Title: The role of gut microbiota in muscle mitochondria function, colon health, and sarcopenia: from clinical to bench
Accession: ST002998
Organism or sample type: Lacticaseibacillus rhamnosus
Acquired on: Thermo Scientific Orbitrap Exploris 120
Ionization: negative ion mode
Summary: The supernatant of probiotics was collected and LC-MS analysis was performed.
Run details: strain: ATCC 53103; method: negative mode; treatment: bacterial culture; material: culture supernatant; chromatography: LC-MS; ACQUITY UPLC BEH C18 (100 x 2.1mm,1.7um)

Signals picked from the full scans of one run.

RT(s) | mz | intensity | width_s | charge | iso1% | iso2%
73 | 484.1 | 1.1e5 | 5 | - | - | -
73 | 417.2 | 8.5e4 | 3 | - | - | -
73 | 400.2 | 8.0e4 | 5 | - | - | -
73 | 309.1 | 1.2e6 | 9 | - | - | -
73 | 331.1 | 1.1e6 | 6 | - | - | -
73 | 262.1 | 7.8e5 | 15 | - | - | -
73 | 333.0 | 7.7e5 | 7 | - | - | -
73 | 367.1 | 6.0e5 | 9 | - | - | -
73 | 411.1 | 5.7e5 | 8 | 1 | 17 | -
73 | 327.1 | 5.4e5 | 9 | - | - | -
73 | 347.1 | 3.3e5 | 5 | - | - | -
73 | 1041.5 | 1.8e5 | 5 | 1 | 69 | -
73 | 493.2 | 1.3e5 | 3 | - | - | -
73 | 281.2 | 1.3e5 | 7 | - | - | -
73 | 503.0 | 1.1e5 | 3 | - | - | -
73 | 408.1 | 9.5e4 | 3 | - | - | -
73 | 453.1 | 9.0e4 | 10 | - | - | -
73 | 541.2 | 6.8e4 | 7 | - | - | -
73 | 469.1 | 5.2e4 | 4 | - | - | -
74 | 355.1 | 2.3e5 | 5 | - | - | -
74 | 477.2 | 1.5e5 | 7 | - | - | -
74 | 521.2 | 1.4e5 | 5 | - | - | -
74 | 385.1 | 8.7e4 | 8 | - | - | -
74 | 1085.6 | 5.9e4 | 5 | - | - | -
75 | 311.1 | 4.9e5 | 7 | - | - | -
75 | 408.1 | 1.1e5 | 7 | - | - | -
75 | 778.4 | 6.3e4 | 3 | - | - | -
75 | 373.2 | 5.4e4 | 5 | - | - | -
75 | 184.1 | 9.2e5 | 7 | - | - | -
75 | 209.1 | 8.1e5 | 5 | - | - | -
75 | 163.1 | 5.6e5 | 7 | - | - | -
75 | 192.1 | 2.9e5 | 7 | - | - | -
75 | 253.1 | 2.8e5 | 7 | - | - | -
75 | 174.0 | 1.8e5 | 5 | - | - | -
76 | 205.0 | 1.2e6 | 3 | - | - | -
76 | 291.1 | 5.6e5 | 16 | - | - | -
76 | 284.1 | 4.4e5 | 8 | - | - | -
76 | 424.1 | 4.3e5 | 3 | - | - | -
76 | 929.5 | 2.9e5 | 3 | - | - | -
76 | 239.0 | 2.8e5 | 3 | - | - | -
76 | 467.2 | 1.6e5 | 9 | - | - | -
76 | 419.2 | 1.5e5 | 4 | - | - | -
76 | 103.0 | 1.4e5 | 11 | - | - | -
77 | 378.1 | 8.7e5 | 3 | - | - | -
77 | 255.0 | 4.5e5 | 7 | - | - | -
77 | 78.9 | 2.3e5 | 4 | - | - | -
77 | 482.1 | 1.0e6 | 7 | 1 | 25 | -
77 | 140.0 | 9.3e5 | 5 | - | - | -
77 | 405.1 | 8.0e5 | 5 | - | - | -
77 | 479.1 | 2.4e5 | 3 | - | - | -
78 | 276.1 | 1.3e6 | 6 | - | - | -
78 | 172.0 | 9.2e5 | 6 | - | - | -
78 | 303.1 | 8.1e5 | 5 | - | - | -
78 | 125.0 | 5.4e5 | 7 | - | - | -
78 | 377.1 | 3.2e5 | 4 | - | - | -
79 | 110.0 | 8.8e5 | 7 | - | - | -
79 | 301.2 | 6.2e5 | 5 | - | - | -
79 | 153.0 | 5.3e5 | 7 | - | - | -
79 | 70.2 | 2.0e5 | 3 | - | - | -
81 | 212.0 | 1.4e6 | 11 | - | - | -
81 | 306.1 | 1.4e6 | 7 | - | - | -
81 | 480.2 | 5.5e5 | 3 | - | - | -
81 | 289.1 | 3.6e5 | 8 | - | - | -
81 | 70.3 | 3.1e5 | 3 | - | - | -
81 | 169.1 | 1.3e6 | 5 | - | - | -
81 | 300.0 | 6.3e5 | 11 | - | - | -
81 | 889.5 | 3.9e5 | 8 | - | - | -
82 | 292.1 | 9.5e5 | 7 | - | - | -
82 | 973.5 | 6.4e5 | 6 | 1 | 66 | -
82 | 442.1 | 3.2e5 | 4 | - | - | -
84 | 797.4 | 5.8e5 | 6 | - | - | -
84 | 933.5 | 4.0e5 | 4 | - | - | -
84 | 251.0 | 2.8e5 | 7 | - | - | -
84 | 1019.5 | 2.7e5 | 7 | - | - | -
84 | 463.2 | 2.6e5 | 3 | - | - | -
84 | 240.1 | 1.5e6 | 4 | - | - | -
84 | 287.1 | 1.4e6 | 3 | 1 | 15 | -
84 | 290.1 | 1.1e6 | 5 | - | - | -
84 | 269.1 | 1.1e6 | 3 | - | - | -
84 | 261.1 | 1.0e6 | 3 | - | - | -
84 | 146.0 | 1.0e6 | 4 | - | - | -
84 | 365.1 | 1.0e6 | 6 | - | - | -
84 | 273.1 | 9.8e5 | 6 | - | - | -
84 | 301.1 | 9.3e5 | 3 | - | - | -
84 | 367.1 | 9.0e5 | 7 | - | - | -
84 | 226.0 | 8.7e5 | 4 | - | - | -
84 | 242.1 | 8.5e5 | 9 | - | - | -
84 | 234.1 | 8.0e5 | 5 | - | - | -
84 | 357.0 | 7.5e5 | 11 | - | - | -
84 | 217.0 | 6.3e5 | 6 | - | - | -
84 | 1017.5 | 6.0e5 | 7 | - | - | -
84 | 507.2 | 5.7e5 | 3 | - | - | -
84 | 841.4 | 5.5e5 | 8 | - | - | -
84 | 322.1 | 5.2e5 | 3 | - | - | -
84 | 225.0 | 4.8e5 | 3 | - | - | -
84 | 319.1 | 4.7e5 | 4 | - | - | -
84 | 183.0 | 4.6e5 | 7 | - | - | -
84 | 411.1 | 3.9e5 | 5 | - | - | -
84 | 247.0 | 3.8e5 | 3 | - | - | -
84 | 371.1 | 3.5e5 | 5 | - | - | -
84 | 210.0 | 3.2e5 | 4 | - | - | -
84 | 336.1 | 3.2e5 | 5 | - | - | -
84 | 125.0 | 3.2e5 | 3 | - | - | -
84 | 369.1 | 3.0e5 | 5 | - | - | -
84 | 359.1 | 2.7e5 | 7 | - | - | -
84 | 885.4 | 2.1e5 | 4 | - | - | -
84 | 264.1 | 1.8e5 | 3 | - | - | -
85 | 79.0 | 4.0e5 | 5 | - | - | -
85 | 108.9 | 3.6e5 | 5 | - | - | -
85 | 410.1 | 2.1e5 | 4 | - | - | -
85 | 208.1 | 2.1e5 | 4 | - | - | -
85 | 509.2 | 1.7e5 | 3 | - | - | -
86 | 173.0 | 1.2e6 | 4 | - | - | -
86 | 269.1 | 7.5e5 | 5 | - | - | -
86 | 289.1 | 5.0e5 | 5 | - | - | -
86 | 339.1 | 4.0e5 | 5 | - | - | -
86 | 96.9 | 3.0e5 | 5 | - | - | -
86 | 358.1 | 5.3e5 | 7 | - | - | -
86 | 150.1 | 4.9e5 | 5 | - | - | -
86 | 260.1 | 4.6e5 | 7 | - | - | -
86 | 125.0 | 4.5e5 | 2 | - | - | -
86 | 316.1 | 3.3e5 | 9 | - | - | -
87 | 220.1 | 1.2e6 | 6 | - | - | -
87 | 99.0 | 8.0e5 | 9 | - | - | -
87 | 396.1 | 7.2e5 | 5 | - | - | -
87 | 246.1 | 6.4e5 | 6 | - | - | -
87 | 431.2 | 4.4e5 | 5 | - | - | -
87 | 231.0 | 4.0e5 | 9 | - | - | -
87 | 75.5 | 3.7e5 | 5 | - | - | -
87 | 107.0 | 3.3e5 | 3 | - | - | -
87 | 342.2 | 2.5e5 | 7 | - | - | -
87 | 80.0 | 2.4e5 | 7 | - | - | -
87 | 360.1 | 2.3e5 | 4 | - | - | -
87 | 151.1 | 2.2e5 | 3 | - | - | -
87 | 296.1 | 1.4e5 | 9 | - | - | -
88 | 143.0 | 1.3e6 | 3 | - | - | -
88 | 583.2 | 5.2e5 | 4 | - | - | -
88 | 216.1 | 3.9e5 | 6 | - | - | -
88 | 219.1 | 2.7e5 | 7 | - | - | -
88 | 97.0 | 2.4e5 | 9 | - | - | -
88 | 398.2 | 1.3e6 | 5 | - | - | -
88 | 196.0 | 1.2e6 | 5 | - | - | -
88 | 293.1 | 1.2e6 | 3 | - | - | -
88 | 157.0 | 8.2e5 | 7 | - | - | -
88 | 428.1 | 5.5e5 | 5 | - | - | -
88 | 294.1 | 4.9e5 | 7 | - | - | -
88 | 180.1 | 4.5e5 | 9 | - | - | -
88 | 254.1 | 3.9e5 | 6 | - | - | -
88 | 541.2 | 2.7e5 | 7 | - | - | -
88 | 205.1 | 2.5e5 | 7 | - | - | -
89 | 354.1 | 8.6e5 | 5 | 1 | 22 | -
89 | 312.1 | 7.8e5 | 5 | - | - | -
89 | 84.0 | 5.9e5 | 21 | - | - | -
89 | 121.1 | 5.7e5 | 6 | - | - | -
89 | 322.1 | 3.6e5 | 4 | - | - | -
89 | 457.1 | 2.2e5 | 6 | - | - | -
89 | 466.2 | 2.1e5 | 8 | - | - | -
89 | 92.0 | 2.1e5 | 6 | - | - | -
90 | 351.1 | 9.6e5 | 5 | - | - | -
90 | 255.2 | 6.5e5 | 4 | - | - | -
90 | 258.1 | 5.1e5 | 17 | - | - | -
90 | 204.1 | 3.5e5 | 7 | - | - | -
90 | 400.1 | 3.1e5 | 6 | - | - | -
90 | 424.1 | 2.8e5 | 6 | - | - | -
90 | 270.1 | 1.4e6 | 7 | - | - | -
90 | 240.0 | 1.2e6 | 5 | - | - | -
90 | 356.1 | 1.2e6 | 6 | - | - | -
90 | 116.1 | 5.9e5 | 5 | - | - | -
90 | 181.1 | 4.7e5 | 5 | - | - | -
90 | 350.1 | 3.7e5 | 4 | - | - | -
90 | 297.1 | 3.5e5 | 4 | - | - | -
90 | 468.2 | 3.5e5 | 5 | - | - | -
90 | 126.0 | 2.6e5 | 13 | - | - | -
90 | 399.2 | 2.5e5 | 3 | - | - | -
90 | 432.2 | 2.3e5 | 3 | - | - | -
90 | 510.2 | 2.0e5 | 3 | - | - | -
90 | 429.1 | 1.8e5 | 4 | - | - | -
90 | 444.1 | 1.3e5 | 4 | - | - | -
91 | 552.2 | 9.8e5 | 5 | - | - | -
91 | 419.2 | 4.2e5 | 9 | - | - | -
91 | 524.2 | 3.4e5 | 5 | - | - | -
92 | 456.2 | 1.0e6 | 5 | - | - | -
92 | 469.2 | 8.8e5 | 7 | 1 | 28 | 17
92 | 436.1 | 7.4e5 | 5 | 1 | 21 | -
92 | 307.1 | 5.0e5 | 9 | - | - | -
92 | 213.1 | 4.4e5 | 5 | - | - | -
92 | 348.1 | 4.4e5 | 6 | - | - | -
92 | 397.1 | 4.1e5 | 4 | - | - | -
92 | 463.2 | 3.7e5 | 4 | - | - | -
92 | 239.1 | 3.3e5 | 10 | - | - | -
92 | 343.0 | 2.6e5 | 5 | - | - | -
92 | 474.2 | 2.0e5 | 7 | - | - | -
92 | 333.1 | 1.8e5 | 4 | - | - | -
92 | 352.1 | 1.7e5 | 4 | - | - | -
92 | 123.0 | 1.5e5 | 7 | - | - | -
92 | 271.2 | 1.4e6 | 13 | 1 | 12 | -
92 | 274.1 | 7.9e5 | 5 | - | - | -
92 | 411.1 | 3.0e5 | 5 | - | - | -
92 | 407.1 | 2.7e5 | 4 | - | - | -
92 | 491.1 | 1.9e5 | 5 | - | - | -
92 | 90.0 | 1.8e5 | 9 | - | - | -
93 | 182.0 | 1.2e6 | 7 | - | - | -
93 | 340.2 | 4.8e5 | 5 | - | - | -
94 | 120.0 | 1.7e5 | 3 | - | - | -
94 | 909.5 | 1.1e5 | 9 | - | - | -
94 | 885.5 | 7.5e4 | 7 | - | - | -
94 | 183.0 | 5.3e5 | 5 | - | - | -
94 | 195.0 | 5.3e5 | 5 | - | - | -
94 | 124.1 | 4.4e5 | 6 | - | - | -
94 | 332.1 | 1.2e5 | 4 | - | - | -
94 | 404.1 | 1.1e5 | 5 | - | - | -
95 | 384.1 | 9.0e5 | 6 | - | - | -
95 | 127.0 | 2.8e5 | 13 | - | - | -
95 | 93.0 | 1.3e5 | 5 | - | - | -
95 | 338.1 | 1.2e5 | 10 | - | - | -
95 | 426.2 | 6.5e4 | 5 | - | - | -
96 | 137.0 | 1.4e6 | 6 | - | - | -
96 | 473.2 | 6.3e5 | 6 | - | - | -
96 | 255.2 | 5.9e5 | 15 | - | - | -
96 | 248.1 | 2.5e5 | 7 | - | - | -
96 | 438.2 | 2.1e5 | 4 | - | - | -
96 | 442.2 | 1.8e5 | 11 | - | - | -
96 | 353.1 | 1.6e5 | 5 | - | - | -
96 | 446.2 | 1.5e5 | 7 | - | - | -
96 | 81.0 | 1.2e5 | 6 | - | - | -
96 | 484.2 | 1.1e5 | 3 | - | - | -
96 | 452.1 | 8.7e4 | 3 | - | - | -
96 | 312.1 | 8.3e4 | 11 | - | - | -
96 | 447.2 | 7.7e4 | 6 | - | - | -
96 | 349.1 | 6.9e4 | 9 | - | - | -
96 | 247.0 | 2.6e5 | 5 | - | - | -
96 | 488.2 | 1.5e5 | 5 | - | - | -
96 | 160.0 | 1.0e5 | 9 | - | - | -
97 | 212.1 | 1.1e6 | 6 | - | - | -
97 | 431.2 | 1.7e5 | 3 | - | - | -
97 | 508.2 | 1.5e5 | 4 | - | - | -
97 | 70.1 | 6.7e4 | 8 | - | - | -
97 | 409.2 | 6.6e4 | 4 | - | - | -
98 | 151.1 | 8.1e5 | 6 | - | - | -
98 | 154.1 | 3.2e5 | 3 | - | - | -
98 | 450.2 | 1.7e5 | 7 | - | - | -
98 | 423.1 | 1.2e5 | 3 | - | - | -
98 | 435.2 | 1.0e5 | 3 | - | - | -
98 | 259.1 | 8.1e5 | 5 | - | - | -
98 | 153.0 | 8.1e5 | 5 | - | - | -
98 | 251.1 | 4.4e5 | 6 | - | - | -
98 | 368.1 | 1.6e5 | 11 | - | - | -
98 | 421.2 | 7.0e4 | 9 | - | - | -
98 | 364.1 | 6.2e4 | 5 | - | - | -
99 | 305.1 | 7.6e5 | 7 | - | - | -
99 | 145.0 | 2.6e5 | 19 | - | - | -
99 | 512.2 | 2.3e5 | 5 | - | - | -
99 | 400.1 | 1.6e5 | 7 | - | - | -
100 | 288.1 | 1.3e6 | 5 | - | - | -
100 | 138.0 | 1.2e6 | 5 | 1 | 6 | -
100 | 329.1 | 5.9e5 | 6 | - | - | -
100 | 86.0 | 2.9e5 | 29 | - | - | -
100 | 209.0 | 1.2e5 | 11 | - | - | -
100 | 387.1 | 1.2e5 | 5 | - | - | -
100 | 157.0 | 1.5e6 | 4 | - | - | -
100 | 273.1 | 9.3e5 | 13 | - | - | -
100 | 328.2 | 7.7e5 | 5 | - | - | -
100 | 289.1 | 6.9e5 | 5 | - | - | -
100 | 439.1 | 4.1e5 | 5 | - | - | -
100 | 122.1 | 3.4e5 | 6 | - | - | -
100 | 377.1 | 2.3e5 | 9 | - | - | -
100 | 94.0 | 2.2e5 | 7 | - | - | -
100 | 297.2 | 1.1e5 | 17 | - | - | -
100 | 953.5 | 8.7e4 | 7 | 1 | 81 | -
101 | 214.1 | 1.3e6 | 5 | - | - | -
101 | 150.1 | 2.6e5 | 9 | - | - | -
101 | 316.1 | 1.7e5 | 5 | - | - | -
101 | 331.2 | 7.1e4 | 4 | - | - | -
102 | 315.1 | 1.9e5 | 6 | - | - | -
102 | 518.2 | 5.6e4 | 6 | - | - | -
103 | 178.0 | 9.6e5 | 6 | - | - | -
103 | 313.1 | 9.1e5 | 13 | - | - | -
103 | 256.1 | 5.5e5 | 9 | - | - | -
103 | 283.3 | 3.8e5 | 14 | - | - | -
103 | 428.1 | 2.7e5 | 5 | - | - | -
103 | 323.1 | 1.9e5 | 9 | - | - | -
104 | 345.1 | 1.1e6 | 5 | - | - | -
104 | 527.3 | 9.2e5 | 8 | 1 | 38 | 11
104 | 346.1 | 9.1e5 | 6 | 1 | 18 | -
104 | 224.0 | 6.6e5 | 5 | - | - | -
104 | 128.0 | 6.4e5 | 7 | - | - | -
104 | 395.2 | 6.0e5 | 5 | - | - | -
104 | 156.1 | 4.1e5 | 12 | - | - | -
104 | 155.0 | 3.8e5 | 33 | - | - | -
104 | 415.2 | 1.2e6 | 4 | 1 | 25 | 23
104 | 337.1 | 5.0e5 | 6 | - | - | -
104 | 397.1 | 3.3e5 | 6 | - | - | -
104 | 274.1 | 3.0e5 | 4 | - | - | -
104 | 425.1 | 2.9e5 | 5 | - | - | -
104 | 171.0 | 2.5e5 | 9 | - | - | -
104 | 521.2 | 1.2e5 | 4 | - | - | -
105 | 365.1 | 1.3e6 | 5 | - | - | -
105 | 443.1 | 8.6e5 | 9 | 1 | 22 | -
105 | 221.1 | 8.3e5 | 17 | - | - | -
105 | 246.1 | 7.1e5 | 6 | - | - | -
105 | 295.1 | 5.4e5 | 5 | - | - | -
105 | 467.1 | 3.0e5 | 7 | - | - | -
105 | 402.1 | 2.6e5 | 8 | - | - | -
105 | 381.1 | 2.2e5 | 5 | 1 | 32 | -
105 | 520.2 | 1.4e5 | 4 | - | - | -
105 | 356.2 | 1.2e5 | 3 | - | - | -
106 | 448.1 | 4.7e5 | 7 | - | - | -
106 | 541.2 | 3.4e5 | 3 | - | - | -
106 | 401.1 | 3.2e5 | 5 | - | - | -
106 | 422.1 | 3.1e5 | 5 | - | - | -
106 | 142.0 | 3.0e5 | 21 | - | - | -
106 | 343.1 | 2.6e5 | 6 | - | - | -
106 | 487.1 | 2.5e5 | 5 | - | - | -
106 | 72.0 | 2.2e5 | 12 | - | - | -
106 | 424.2 | 1.7e5 | 5 | - | - | -
106 | 396.1 | 1.6e5 | 14 | - | - | -
106 | 489.2 | 1.0e5 | 4 | - | - | -
106 | 385.1 | 1.3e6 | 6 | - | - | -
106 | 222.1 | 1.1e6 | 12 | 1 | 23 | -
106 | 333.1 | 7.6e5 | 5 | 1 | 16 | -
106 | 452.2 | 5.2e5 | 4 | 1 | 26 | -
106 | 239.0 | 3.9e5 | 7 | - | - | -
106 | 420.1 | 3.8e5 | 3 | - | - | -
106 | 195.1 | 2.7e5 | 9 | - | - | -
106 | 433.1 | 7.6e4 | 5 | - | - | -
107 | 190.1 | 1.3e6 | 5 | - | - | -
107 | 240.1 | 1.2e6 | 7 | - | - | -
107 | 263.1 | 1.0e6 | 8 | - | - | -
107 | 210.1 | 9.1e5 | 7 | - | - | -
107 | 342.1 | 4.3e5 | 8 | - | - | -
107 | 211.0 | 3.8e5 | 5 | - | - | -
107 | 268.1 | 3.4e5 | 9 | - | - | -
107 | 348.1 | 2.8e5 | 8 | 1 | 31 | -
107 | 497.2 | 2.1e5 | 9 | - | - | -
107 | 488.1 | 1.9e5 | 5 | - | - | -
107 | 540.2 | 1.8e5 | 3 | - | - | -
107 | 518.3 | 1.6e5 | 5 | - | - | -
107 | 389.1 | 8.8e4 | 13 | - | - | -
108 | 230.1 | 8.8e5 | 7 | - | - | -
108 | 73.0 | 7.5e5 | 17 | - | - | -
108 | 255.2 | 6.7e5 | 13 | 1 | 22 | -
108 | 500.2 | 4.4e5 | 6 | - | - | -
108 | 449.2 | 4.1e5 | 3 | - | - | -
108 | 369.1 | 3.7e5 | 7 | - | - | -
108 | 314.1 | 2.8e5 | 7 | - | - | -
108 | 398.1 | 2.4e5 | 8 | - | - | -
108 | 354.2 | 2.0e5 | 11 | - | - | -
108 | 74.0 | 2.0e5 | 41 | - | - | -
108 | 138.1 | 8.4e5 | 3 | - | - | -
108 | 411.1 | 8.2e5 | 8 | - | - | -
108 | 517.2 | 1.1e5 | 3 | - | - | -
108 | 423.2 | 9.6e4 | 5 | - | - | -
109 | 463.1 | 1.4e6 | 7 | 1 | 35 | -
109 | 367.1 | 1.2e6 | 9 | - | - | -
109 | 108.0 | 1.1e6 | 5 | - | - | -
109 | 280.1 | 7.2e5 | 5 | - | - | -
109 | 426.1 | 5.2e5 | 7 | - | - | -
109 | 386.1 | 3.0e5 | 7 | - | - | -
109 | 336.1 | 2.5e5 | 7 | - | - | -
109 | 492.2 | 1.5e5 | 4 | - | - | -
110 | 317.1 | 1.3e6 | 7 | 1 | 14 | -
110 | 324.1 | 1.1e6 | 6 | - | - | -
110 | 310.1 | 9.7e5 | 5 | - | - | -
110 | 83.0 | 6.2e5 | 13 | - | - | -
110 | 319.1 | 4.9e5 | 5 | - | - | -
110 | 344.1 | 4.0e5 | 9 | - | - | -
110 | 321.1 | 2.3e5 | 11 | - | - | -
110 | 205.1 | 1.5e5 | 13 | - | - | -
110 | 410.1 | 1.4e5 | 10 | - | - | -
110 | 403.1 | 1.2e5 | 10 | - | - | -
110 | 485.1 | 1.1e5 | 4 | - | - | -
110 | 284.3 | 9.0e4 | 7 | - | - | -
110 | 119.0 | 1.2e6 | 9 | - | - | -
110 | 217.0 | 9.4e5 | 8 | - | - | -
110 | 149.0 | 6.8e5 | 15 | - | - | -
110 | 366.1 | 5.1e5 | 7 | - | - | -
110 | 110.0 | 4.9e5 | 5 | - | - | -
110 | 167.0 | 4.2e5 | 12 | - | - | -
110 | 264.1 | 4.0e5 | 7 | - | - | -
110 | 481.2 | 3.2e5 | 4 | - | - | -
110 | 335.1 | 2.7e5 | 5 | - | - | -
110 | 97.0 | 2.4e5 | 14 | - | - | -
110 | 482.2 | 1.7e5 | 3 | - | - | -
110 | 274.1 | 1.1e5 | 7 | - | - | -
110 | 468.2 | 7.1e4 | 5 | - | - | -
111 | 203.1 | 1.2e6 | 5 | - | - | -
111 | 405.2 | 1.0e6 | 6 | 1 | 20 | -
111 | 143.0 | 8.9e5 | 8 | - | - | -
111 | 465.2 | 6.0e5 | 4 | - | - | -
111 | 327.1 | 3.9e5 | 9 | - | - | -
111 | 265.1 | 3.9e5 | 4 | - | - | -
111 | 470.2 | 3.2e5 | 7 | - | - | -
111 | 439.2 | 2.4e5 | 6 | - | - | -
111 | 458.2 | 2.2e5 | 3 | - | - | -
111 | 322.2 | 1.9e5 | 9 | - | - | -
111 | 277.1 | 1.8e5 | 3 | - | - | -
111 | 447.2 | 1.7e5 | 5 | - | - | -
111 | 387.1 | 1.2e5 | 10 | - | - | -
111 | 375.2 | 1.0e5 | 8 | - | - | -
112 | 454.2 | 1.3e6 | 5 | 1 | 16 | -
